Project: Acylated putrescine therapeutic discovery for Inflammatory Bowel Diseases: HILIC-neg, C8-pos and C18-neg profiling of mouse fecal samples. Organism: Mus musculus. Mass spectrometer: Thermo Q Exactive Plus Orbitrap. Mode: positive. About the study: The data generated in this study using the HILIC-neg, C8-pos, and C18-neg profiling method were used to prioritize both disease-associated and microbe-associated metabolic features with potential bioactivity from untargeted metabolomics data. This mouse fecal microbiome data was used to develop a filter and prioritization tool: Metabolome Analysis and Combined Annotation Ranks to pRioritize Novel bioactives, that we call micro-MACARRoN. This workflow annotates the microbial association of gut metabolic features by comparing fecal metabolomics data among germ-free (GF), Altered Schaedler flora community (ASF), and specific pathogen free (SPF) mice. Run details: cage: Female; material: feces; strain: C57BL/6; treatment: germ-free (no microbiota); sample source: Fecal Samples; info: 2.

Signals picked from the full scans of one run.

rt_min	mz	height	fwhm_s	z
10.46	688.658	5.2e5	4	1
10.46	835.600	4.1e5	4	1
10.46	463.430	2.6e5	3	1
10.47	853.727	3.4e5	6	1
10.47	828.687	4.5e5	4	1
10.48	736.644	3.0e5	4	1
10.48	690.582	3.8e5	4	1
10.49	665.664	6.7e5	4	-
10.49	686.642	5.5e5	4	1
10.52	612.593	2.5e5	4	1
10.54	700.658	4.9e5	6	1
10.54	678.676	4.8e5	5	1
10.54	886.750	8.4e5	5	1
10.54	891.705	6.3e5	5	1
10.56	914.781	8.2e5	8	-
10.57	919.736	1.2e6	7	-
10.58	921.743	2.9e5	7	1
10.58	550.556	2.3e5	5	1
10.58	762.661	2.5e5	4	1
10.58	915.784	4.8e5	7	1
10.58	865.690	4.4e5	4	1
10.58	860.735	2.3e5	4	1
10.59	869.722	9.3e5	5	1
10.59	920.740	8.0e5	7	-
10.59	864.766	5.9e5	5	1
10.59	705.616	2.5e5	4	1
10.60	829.705	3.6e5	3	1
10.60	638.588	3.2e5	4	1
10.61	576.572	3.6e5	4	1
10.62	712.644	4.1e5	6	1
10.62	581.527	3.1e5	4	-
10.63	680.692	9.7e5	4	1
10.63	702.674	7.1e5	4	1
10.64	836.656	7.4e5	4	1
10.64	850.671	3.1e5	3	1
10.65	841.611	1.1e6	4	1
10.65	819.628	5.8e5	3	1
10.65	831.664	3.6e5	4	1
10.65	857.585	2.9e5	3	1
10.66	832.241	1.1e6	4	1
